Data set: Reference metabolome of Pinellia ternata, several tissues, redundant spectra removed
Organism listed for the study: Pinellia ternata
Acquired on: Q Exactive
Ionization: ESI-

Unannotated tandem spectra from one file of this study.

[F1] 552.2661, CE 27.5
mz,intensity
61.988,100

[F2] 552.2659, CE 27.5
mz,intensity
61.988,100

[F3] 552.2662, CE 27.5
mz,intensity
61.988,100
489.271,5

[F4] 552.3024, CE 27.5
mz,intensity
61.988,100

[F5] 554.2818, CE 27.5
mz,intensity
61.988,100

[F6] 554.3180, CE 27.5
mz,intensity
61.988,100
63.906,2
64.899,2
78.959,16
96.960,38
114.893,3
152.996,13
539.172,3

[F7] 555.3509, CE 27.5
mz,intensity
59.014,100
75.009,3
103.015,91

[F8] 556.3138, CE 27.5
mz,intensity
59.014,4
89.024,2
101.025,2
235.082,2
253.093,20
277.217,100
278.221,4
279.233,32
280.235,3
281.239,3
504.309,14
506.313,3

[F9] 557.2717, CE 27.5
mz,intensity
59.014,100
85.004,4
91.040,2
103.015,83
293.211,9

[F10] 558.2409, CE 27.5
mz,intensity
61.988,100

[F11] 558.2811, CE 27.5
mz,intensity
78.959,10
140.012,2
196.038,3
214.049,2
279.233,100
280.236,4
476.278,39
477.282,2

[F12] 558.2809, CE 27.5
mz,intensity
78.959,34
140.012,8
152.996,3
196.038,15
214.048,3
279.233,100
280.237,4
476.278,65
477.280,3
